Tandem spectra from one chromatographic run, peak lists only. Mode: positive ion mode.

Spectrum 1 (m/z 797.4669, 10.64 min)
peak 86.0947 / 5, peak 146.9864 / 5, peak 147.1176 / 3, peak 150.0972 / 3, peak 167.1091 / 5, peak 184.0719 / 29, peak 223.1184 / 3, peak 275.2102 / 3,
peak 289.1112 / 3, peak 309.1640 / 5, peak 363.1164 / 3, peak 423.3163 / 3, peak 440.2876 / 3, peak 440.3228 / 3, peak 454.3216 / 3, peak 481.3304 / 4,
peak 493.2878 / 6, peak 511.2959 / 8, peak 538.5173 / 14, peak 539.5198 / 9, peak 540.5057 / 3, peak 591.5381 / 3, peak 612.5017 / 3, peak 632.3879 / 3,
peak 695.3968 / 5, peak 737.5048 / 4, peak 776.7874 / 3, peak 793.5131 / 3, peak 793.6072 / 3, peak 794.4996 / 5, peak 794.5559 / 4, peak 794.5988 / 12,
peak 795.4938 / 6, peak 795.5701 / 3, peak 795.6401 / 3, peak 797.4628 / 100

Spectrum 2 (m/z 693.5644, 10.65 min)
peak 95.0837 / 1, peak 123.0395 / 1, peak 167.0884 / 1, peak 218.1447 / 2, peak 259.1324 / 1, peak 260.0240 / 1, peak 327.0838 / 1, peak 337.2296 / 4,
peak 349.2705 / 1, peak 351.2711 / 1, peak 352.2868 / 1, peak 353.2995 / 2, peak 354.2647 / 2, peak 354.3163 / 2, peak 363.1543 / 1, peak 363.2876 / 4,
peak 365.2933 / 1, peak 380.2568 / 2, peak 381.3024 / 2, peak 403.0791 / 1, peak 419.1655 / 1, peak 658.4607 / 1, peak 668.4632 / 1, peak 673.6351 / 1,
peak 675.5062 / 1, peak 690.4498 / 2, peak 690.5288 / 2, peak 691.4485 / 5, peak 691.5072 / 3, peak 691.5568 / 2, peak 691.7386 / 2, peak 691.7963 / 1,
peak 693.5657 / 100

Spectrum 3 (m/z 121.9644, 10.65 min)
peak 82.0664 / 10, peak 116.9760 / 5, peak 121.9643 / 100

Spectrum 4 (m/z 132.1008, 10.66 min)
peak 86.0940 / 100, peak 98.0045 / 8, peak 105.9411 / 4, peak 106.0144 / 7, peak 111.0168 / 6, peak 113.9599 / 9, peak 116.9946 / 4, peak 118.9648 / 5,
peak 120.0259 / 8, peak 121.9630 / 59, peak 132.1001 / 53

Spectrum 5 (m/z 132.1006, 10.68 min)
peak 86.0945 / 90, peak 107.0110 / 6, peak 111.0234 / 6, peak 114.9418 / 6, peak 115.9592 / 4, peak 121.9650 / 41, peak 122.9598 / 4, peak 123.9643 / 11,
peak 132.1000 / 100

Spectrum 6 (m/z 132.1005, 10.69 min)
peak 86.0934 / 86, peak 87.0944 / 7, peak 88.0031 / 7, peak 88.9977 / 5, peak 106.0135 / 9, peak 109.9360 / 8, peak 111.0050 / 6, peak 115.9451 / 7,
peak 115.9619 / 13, peak 116.0659 / 7, peak 121.9635 / 54, peak 122.9443 / 6, peak 122.9693 / 8, peak 123.9611 / 12, peak 130.1591 / 9, peak 132.1007 / 100

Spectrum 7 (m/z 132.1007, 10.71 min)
peak 86.0934 / 89, peak 87.0984 / 14, peak 88.0017 / 12, peak 97.0083 / 12, peak 103.9515 / 4, peak 117.9555 / 6, peak 121.9641 / 47, peak 122.9656 / 6,
peak 123.9643 / 20, peak 132.1017 / 100

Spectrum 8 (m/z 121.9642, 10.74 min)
peak 99.5274 / 7, peak 109.5870 / 6, peak 121.9647 / 100

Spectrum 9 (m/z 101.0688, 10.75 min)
peak 88.9997 / 16, peak 97.0170 / 5, peak 101.0692 / 100

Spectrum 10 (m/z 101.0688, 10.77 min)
peak 88.9994 / 13, peak 91.0006 / 6, peak 97.0093 / 6, peak 98.0063 / 6, peak 101.0685 / 100

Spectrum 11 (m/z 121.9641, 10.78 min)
peak 97.0249 / 8, peak 120.0039 / 7, peak 121.9639 / 100

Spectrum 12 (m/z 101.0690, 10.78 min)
peak 88.9988 / 5, peak 101.0691 / 100

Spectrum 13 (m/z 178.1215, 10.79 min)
peak 105.0345 / 7, peak 119.0503 / 13, peak 120.0540 / 12, peak 125.9623 / 8, peak 135.9226 / 5, peak 178.1219 / 100

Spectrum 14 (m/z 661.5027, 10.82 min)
peak 114.0636 / 3, peak 140.9936 / 2, peak 141.0769 / 2, peak 151.1484 / 2, peak 171.0030 / 3, peak 177.1644 / 3, peak 178.0841 / 2, peak 255.1033 / 2,
peak 277.2108 / 2, peak 280.2326 / 2, peak 281.2366 / 3, peak 299.2558 / 4, peak 324.1679 / 2, peak 337.2369 / 25, peak 338.2401 / 14, peak 347.2594 / 8,
peak 350.8080 / 2, peak 354.2142 / 4, peak 357.2089 / 2, peak 364.2704 / 3, peak 365.1988 / 2, peak 370.3487 / 2, peak 388.6954 / 2, peak 415.3578 / 2,
peak 481.2566 / 2, peak 515.3626 / 2, peak 565.4794 / 3, peak 614.3019 / 2, peak 624.5253 / 2, peak 642.5411 / 3, peak 646.5223 / 2, peak 658.4168 / 6,
peak 658.4813 / 8, peak 658.5485 / 10, peak 659.4802 / 5, peak 661.4996 / 100

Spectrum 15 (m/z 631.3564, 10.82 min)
peak 97.0628 / 5, peak 127.0332 / 4, peak 166.0784 / 4, peak 167.0646 / 4, peak 176.9954 / 8, peak 195.0018 / 8, peak 216.0695 / 5, peak 241.1017 / 4,
peak 245.1893 / 4, peak 247.0280 / 11, peak 265.0412 / 25, peak 297.2422 / 4, peak 298.2449 / 4, peak 311.2072 / 5, peak 347.2654 / 5, peak 350.1889 / 7,
peak 367.3143 / 10, peak 375.3441 / 4, peak 389.1535 / 5, peak 469.2527 / 5, peak 485.0571 / 6, peak 487.2814 / 30, peak 488.2842 / 15, peak 589.4282 / 5,
peak 589.7517 / 7, peak 623.3953 / 5, peak 628.3104 / 7, peak 628.3950 / 5, peak 628.4422 / 7, peak 628.4987 / 26, peak 628.5629 / 5, peak 629.3652 / 5,
peak 629.4560 / 7, peak 629.5133 / 9, peak 629.5682 / 5, peak 631.3554 / 100

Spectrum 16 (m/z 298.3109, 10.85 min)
peak 106.0282 / 5, peak 158.1520 / 6, peak 162.9080 / 3, peak 175.0363 / 10, peak 213.9557 / 4, peak 215.0942 / 4, peak 219.0388 / 5, peak 233.2272 / 5,
peak 242.8414 / 4, peak 247.2442 / 5, peak 251.8578 / 8, peak 251.9247 / 6, peak 255.1503 / 5, peak 256.2680 / 4, peak 271.1324 / 4, peak 282.2084 / 3,
peak 283.1737 / 4, peak 298.3116 / 100

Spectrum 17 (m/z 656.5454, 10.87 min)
peak 123.1149 / 5, peak 131.0824 / 7, peak 145.1006 / 7, peak 147.1171 / 5, peak 155.1140 / 4, peak 161.1322 / 5, peak 173.1205 / 9, peak 179.1378 / 5,
peak 195.1390 / 4, peak 243.2099 / 4, peak 261.2224 / 9, peak 262.2208 / 6, peak 269.0234 / 7, peak 279.2312 / 49, peak 280.2308 / 4, peak 297.2397 / 19,
peak 298.2470 / 6, peak 315.2542 / 43, peak 316.2497 / 5, peak 325.2718 / 12, peak 326.2800 / 14, peak 337.2342 / 100, peak 338.2420 / 6, peak 347.2588 / 14,
peak 577.0014 / 4, peak 612.4056 / 7, peak 626.8711 / 4, peak 653.3422 / 15, peak 653.4264 / 8, peak 654.3370 / 5, peak 654.4551 / 4, peak 654.5576 / 7

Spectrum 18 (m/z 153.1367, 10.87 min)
peak 125.1058 / 7, peak 135.1171 / 9, peak 153.1387 / 100

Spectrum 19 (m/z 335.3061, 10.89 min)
peak 99.1123 / 3, peak 117.0601 / 5, peak 123.0837 / 4, peak 135.0860 / 4, peak 138.0771 / 5, peak 139.0827 / 14, peak 149.1058 / 9, peak 152.0882 / 3,
peak 153.1009 / 5, peak 161.1097 / 4, peak 191.1596 / 4, peak 206.1693 / 4, peak 218.1957 / 4, peak 253.1906 / 4, peak 258.9106 / 4, peak 261.2210 / 3,
peak 281.0003 / 4, peak 285.9686 / 4, peak 292.2188 / 5, peak 299.1100 / 5, peak 302.2770 / 4, peak 317.2089 / 4, peak 317.2938 / 38, peak 318.3042 / 3,
peak 319.2946 / 5, peak 324.7019 / 7, peak 329.8897 / 4, peak 333.1978 / 3, peak 335.3063 / 100

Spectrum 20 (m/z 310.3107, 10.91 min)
peak 128.1074 / 16, peak 133.0997 / 7, peak 141.1587 / 7, peak 151.9567 / 7, peak 155.1333 / 8, peak 156.1394 / 8, peak 170.1510 / 7, peak 194.1588 / 6,
peak 195.1716 / 6, peak 209.1463 / 7, peak 209.1863 / 8, peak 214.8680 / 10, peak 237.1098 / 6, peak 240.2256 / 10, peak 247.2522 / 8, peak 251.9161 / 7,
peak 256.2681 / 19, peak 269.0946 / 7, peak 274.0882 / 6, peak 285.8629 / 7, peak 310.3122 / 100

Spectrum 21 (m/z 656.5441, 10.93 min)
peak 81.0676 / 6, peak 102.0511 / 9, peak 207.1476 / 6, peak 211.1807 / 8, peak 220.2227 / 7, peak 231.0291 / 6, peak 261.2282 / 13, peak 265.2533 / 6,
peak 269.0224 / 7, peak 270.0317 / 7, peak 270.2349 / 6, peak 279.2313 / 28, peak 297.2411 / 16, peak 298.2424 / 8, peak 315.0815 / 7, peak 315.2496 / 26,
peak 316.2552 / 8, peak 325.2718 / 25, peak 326.2806 / 7, peak 327.2811 / 6, peak 337.2332 / 100, peak 338.2383 / 7, peak 347.2516 / 12, peak 352.1780 / 6,
peak 364.2515 / 6, peak 393.3052 / 7, peak 418.1784 / 8, peak 473.2038 / 6, peak 638.5478 / 6, peak 653.3450 / 35, peak 653.4472 / 10, peak 653.5000 / 10,
peak 654.3462 / 16, peak 654.4404 / 10, peak 654.5110 / 6, peak 656.5432 / 15

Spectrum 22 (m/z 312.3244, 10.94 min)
peak 83.0470 / 4, peak 93.0673 / 5, peak 114.0922 / 7, peak 123.9665 / 4, peak 128.1045 / 4, peak 147.1180 / 7, peak 149.0606 / 5, peak 175.0356 / 6,
peak 178.9634 / 5, peak 189.1054 / 4, peak 202.1147 / 5, peak 248.2442 / 4, peak 256.2601 / 8, peak 265.2483 / 4, peak 273.1656 / 3, peak 275.0732 / 5,
peak 293.0939 / 4, peak 310.3138 / 77, peak 312.3233 / 100

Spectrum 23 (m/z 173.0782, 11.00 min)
peak 130.0597 / 22, peak 133.9288 / 6, peak 173.0787 / 100

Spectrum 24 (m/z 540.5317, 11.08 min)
peak 95.0816 / 9, peak 97.0988 / 7, peak 109.0601 / 4, peak 116.0640 / 4, peak 119.0820 / 4, peak 142.9352 / 4, peak 145.0854 / 6, peak 184.0829 / 4,
peak 206.1044 / 5, peak 210.1031 / 6, peak 212.0827 / 4, peak 252.2735 / 5, peak 254.1183 / 4, peak 270.2856 / 5, peak 282.2785 / 24, peak 284.3019 / 6,
peak 292.1951 / 5, peak 294.1865 / 6, peak 300.2936 / 31, peak 301.2905 / 6, peak 321.2327 / 4, peak 366.3734 / 4, peak 396.3079 / 6, peak 399.6797 / 6,
peak 405.2752 / 5, peak 416.2662 / 5, peak 472.2843 / 4, peak 498.2582 / 4, peak 499.3678 / 5, peak 537.3048 / 6, peak 537.3571 / 7, peak 538.3156 / 5,
peak 538.4458 / 6, peak 538.6559 / 4, peak 539.0172 / 5, peak 540.5375 / 100

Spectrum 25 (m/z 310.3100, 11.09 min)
peak 81.0683 / 3, peak 105.0698 / 6, peak 111.1113 / 2, peak 125.1311 / 4, peak 138.1366 / 5, peak 142.9704 / 6, peak 190.0978 / 4, peak 212.0182 / 8,
peak 225.1134 / 7, peak 242.8528 / 7, peak 246.8929 / 3, peak 248.8672 / 4, peak 262.8737 / 3, peak 263.9760 / 4, peak 271.2873 / 5, peak 272.1452 / 5,
peak 293.2358 / 6, peak 301.2784 / 5, peak 308.2895 / 3, peak 310.3115 / 100

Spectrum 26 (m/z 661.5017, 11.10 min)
peak 84.9526 / 1, peak 176.9740 / 1, peak 184.9815 / 1, peak 217.1375 / 1, peak 263.1691 / 1, peak 279.2332 / 3, peak 297.2503 / 1, peak 299.2644 / 1,
peak 315.2494 / 1, peak 327.2904 / 2, peak 337.2299 / 4, peak 348.2495 / 1, peak 363.2538 / 2, peak 364.2512 / 1, peak 366.1489 / 1, peak 484.4792 / 1,
peak 495.2696 / 2, peak 507.3672 / 1, peak 522.4883 / 3, peak 523.4891 / 1, peak 524.5048 / 2, peak 525.5059 / 1, peak 554.4642 / 1, peak 607.3793 / 1,
peak 644.4800 / 1, peak 646.5529 / 1, peak 658.4731 / 1, peak 658.5120 / 2, peak 658.5679 / 2, peak 659.2542 / 1, peak 659.3026 / 1, peak 659.3636 / 1,
peak 659.4343 / 2, peak 659.4816 / 4, peak 659.5273 / 3, peak 661.5029 / 100

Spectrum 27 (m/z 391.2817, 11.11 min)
peak 152.1132 / 5, peak 174.0892 / 5, peak 184.0702 / 4, peak 188.9956 / 4, peak 190.9050 / 4, peak 203.1772 / 6, peak 264.2662 / 7, peak 271.9352 / 6,
peak 294.2762 / 5, peak 305.1703 / 5, peak 332.1857 / 4, peak 372.2728 / 8, peak 375.3195 / 4, peak 389.3269 / 10, peak 389.4004 / 7, peak 391.2834 / 100

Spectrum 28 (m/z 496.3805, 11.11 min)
peak 120.0825 / 7, peak 135.1175 / 13, peak 137.0629 / 7, peak 174.0985 / 6, peak 205.0603 / 7, peak 217.1487 / 8, peak 218.1535 / 22, peak 224.8735 / 6,
peak 229.1450 / 7, peak 230.1537 / 10, peak 231.1609 / 10, peak 242.1597 / 6, peak 279.2391 / 10, peak 284.1973 / 6, peak 298.1764 / 6, peak 299.1944 / 6,
peak 300.2025 / 7, peak 300.2343 / 100, peak 301.2366 / 19, peak 313.0872 / 6, peak 324.2337 / 6, peak 328.1894 / 11, peak 367.3252 / 10, peak 372.2506 / 17,
peak 373.2682 / 6, peak 396.2600 / 10, peak 398.2755 / 7, peak 412.2900 / 6, peak 449.3914 / 7, peak 479.2837 / 8, peak 480.3446 / 15, peak 481.3496 / 10,
peak 493.3733 / 9, peak 494.3544 / 9, peak 494.3946 / 6, peak 496.3803 / 93

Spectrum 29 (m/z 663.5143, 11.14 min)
peak 235.1315 / 5, peak 299.2582 / 12, peak 337.2381 / 11, peak 338.2395 / 8, peak 522.4920 / 11, peak 660.4254 / 6, peak 660.4917 / 6, peak 661.3972 / 7,
peak 661.5071 / 100, peak 663.5176 / 97

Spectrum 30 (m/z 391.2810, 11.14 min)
peak 131.0055 / 9, peak 167.0019 / 9, peak 174.9896 / 8, peak 193.0027 / 12, peak 217.1926 / 9, peak 227.0567 / 10, peak 265.2580 / 7, peak 271.9841 / 9,
peak 277.1468 / 10, peak 286.1568 / 8, peak 295.0970 / 10, peak 295.2006 / 13, peak 314.2829 / 10, peak 318.9973 / 5, peak 327.2248 / 8, peak 337.2024 / 5,
peak 347.1779 / 10, peak 353.1974 / 6, peak 363.2712 / 13, peak 364.9210 / 8, peak 371.2108 / 11, peak 377.2978 / 14, peak 380.2705 / 7, peak 385.3340 / 13,
peak 389.3888 / 9, peak 391.2804 / 100

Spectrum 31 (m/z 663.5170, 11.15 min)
peak 161.1312 / 2, peak 170.0371 / 3, peak 209.1985 / 2, peak 222.0964 / 3, peak 251.0387 / 2, peak 259.1305 / 2, peak 299.2189 / 2, peak 299.2469 / 3,
peak 315.1850 / 2, peak 326.1010 / 2, peak 337.2370 / 7, peak 343.1055 / 2, peak 344.6591 / 2, peak 363.2623 / 3, peak 364.2650 / 8, peak 367.3221 / 2,
peak 413.3328 / 2, peak 444.8163 / 3, peak 447.1644 / 2, peak 479.3770 / 2, peak 521.5033 / 3, peak 521.7226 / 2, peak 522.4522 / 3, peak 522.4895 / 9,
peak 523.4893 / 8, peak 598.4187 / 3, peak 660.4349 / 5, peak 660.5010 / 6, peak 661.3055 / 3, peak 661.3672 / 2, peak 661.4218 / 4, peak 661.5051 / 49,
peak 663.5172 / 100

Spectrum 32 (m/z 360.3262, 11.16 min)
peak 83.0835 / 8, peak 105.0701 / 15, peak 106.0789 / 7, peak 122.0937 / 16, peak 184.8864 / 6, peak 189.8851 / 8, peak 192.9987 / 10, peak 212.9382 / 5,
peak 230.9003 / 7, peak 234.8070 / 6, peak 256.2648 / 8, peak 284.1614 / 7, peak 304.9699 / 6, peak 316.1052 / 7, peak 321.1848 / 6, peak 340.3025 / 8,
peak 358.2881 / 9, peak 360.3274 / 100

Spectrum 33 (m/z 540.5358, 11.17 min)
peak 95.0713 / 3, peak 109.1029 / 4, peak 136.0359 / 4, peak 175.0096 / 4, peak 188.0360 / 4, peak 197.0845 / 3, peak 256.2815 / 3, peak 262.1876 / 3,
peak 269.2376 / 3, peak 270.2731 / 5, peak 275.2086 / 3, peak 282.2767 / 26, peak 283.2879 / 9, peak 290.1539 / 5, peak 300.2899 / 13, peak 301.3154 / 4,
peak 306.9219 / 4, peak 321.0901 / 4, peak 337.2049 / 3, peak 366.3848 / 6, peak 384.3895 / 3, peak 393.2082 / 4, peak 421.2189 / 4, peak 451.3412 / 3,
peak 480.3238 / 3, peak 483.3569 / 3, peak 495.3196 / 3, peak 502.1890 / 5, peak 505.3985 / 4, peak 520.3333 / 3, peak 524.6318 / 4, peak 530.0750 / 3,
peak 537.2719 / 3, peak 537.3417 / 4, peak 537.5323 / 3, peak 540.5374 / 100

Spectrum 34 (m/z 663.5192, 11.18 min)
peak 79.0509 / 5, peak 83.0823 / 5, peak 106.0643 / 4, peak 113.1283 / 4, peak 145.0834 / 5, peak 197.0451 / 4, peak 200.0898 / 4, peak 214.1228 / 4,
peak 273.1015 / 4, peak 277.2235 / 4, peak 299.2577 / 19, peak 328.2850 / 4, peak 337.2393 / 6, peak 338.2412 / 5, peak 358.1868 / 4, peak 364.2527 / 4,
peak 378.2524 / 4, peak 422.3019 / 4, peak 425.1935 / 4, peak 522.4879 / 28, peak 523.4766 / 5, peak 524.5035 / 9, peak 528.4974 / 4, peak 548.4183 / 6,
peak 569.8846 / 4, peak 643.9225 / 5, peak 646.2166 / 4, peak 646.5013 / 4, peak 647.5491 / 4, peak 656.0711 / 4, peak 660.4913 / 14, peak 660.5569 / 4,
peak 661.4994 / 57, peak 661.5643 / 8, peak 661.7737 / 4, peak 663.5159 / 100

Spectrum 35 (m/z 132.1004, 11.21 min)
peak 86.0944 / 35, peak 92.9006 / 4, peak 97.0078 / 7, peak 100.0078 / 6, peak 111.0027 / 7, peak 114.0857 / 5, peak 115.9594 / 4, peak 121.0206 / 5,
peak 121.9625 / 67, peak 122.9650 / 7, peak 123.9625 / 25, peak 132.0997 / 100

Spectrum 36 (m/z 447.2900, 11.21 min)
peak 109.0952 / 3, peak 137.1147 / 2, peak 149.1292 / 3, peak 150.1048 / 3, peak 155.0087 / 2, peak 160.9861 / 2, peak 161.0992 / 3, peak 165.0606 / 6,
peak 165.0877 / 9, peak 165.1062 / 3, peak 186.0862 / 2, peak 188.0418 / 8, peak 189.0488 / 4, peak 190.1284 / 3, peak 203.1188 / 6, peak 209.1529 / 3,
peak 214.9888 / 3, peak 218.2060 / 2, peak 230.1565 / 4, peak 231.1587 / 4, peak 243.1004 / 3, peak 243.9372 / 3, peak 247.2455 / 3, peak 275.1368 / 2,
peak 291.0791 / 2, peak 319.1413 / 4, peak 388.2206 / 2, peak 415.2512 / 5, peak 417.2938 / 3, peak 427.3630 / 6, peak 428.3661 / 15, peak 429.3645 / 4,
peak 445.2686 / 14, peak 445.3248 / 3, peak 445.4322 / 3, peak 447.2900 / 100

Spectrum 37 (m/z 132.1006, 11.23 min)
peak 86.0938 / 58, peak 97.0010 / 4, peak 110.9106 / 5, peak 111.0200 / 11, peak 112.0137 / 6, peak 121.0206 / 6, peak 121.9651 / 100, peak 123.9624 / 24,
peak 132.1003 / 79

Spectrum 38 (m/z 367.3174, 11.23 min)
peak 106.0643 / 3, peak 124.9997 / 7, peak 146.1054 / 8, peak 147.1169 / 11, peak 168.1324 / 5, peak 169.0782 / 3, peak 173.0156 / 5, peak 176.9637 / 7,
peak 178.0085 / 4, peak 207.0633 / 4, peak 226.1103 / 5, peak 249.1483 / 3, peak 251.1175 / 6, peak 274.2034 / 7, peak 283.2432 / 5, peak 303.0204 / 4,
peak 327.7022 / 8, peak 337.1585 / 6, peak 346.2054 / 8, peak 365.1377 / 6, peak 365.2408 / 5, peak 365.3022 / 56, peak 367.3198 / 100

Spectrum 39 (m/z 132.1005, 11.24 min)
peak 86.0939 / 75, peak 87.0984 / 12, peak 97.0091 / 10, peak 109.0209 / 5, peak 111.0130 / 6, peak 115.9628 / 8, peak 121.9417 / 7, peak 121.9646 / 90,
peak 122.9639 / 5, peak 123.9635 / 23, peak 132.1000 / 100

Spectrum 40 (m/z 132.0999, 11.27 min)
peak 86.0937 / 29, peak 88.0005 / 8, peak 98.9504 / 5, peak 104.0202 / 5, peak 107.9375 / 5, peak 109.0173 / 11, peak 112.0180 / 18, peak 115.9595 / 6,
peak 120.0280 / 9, peak 121.9653 / 100, peak 123.9897 / 5, peak 132.1007 / 89

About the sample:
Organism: Mus musculus
Instrument: maXis
Study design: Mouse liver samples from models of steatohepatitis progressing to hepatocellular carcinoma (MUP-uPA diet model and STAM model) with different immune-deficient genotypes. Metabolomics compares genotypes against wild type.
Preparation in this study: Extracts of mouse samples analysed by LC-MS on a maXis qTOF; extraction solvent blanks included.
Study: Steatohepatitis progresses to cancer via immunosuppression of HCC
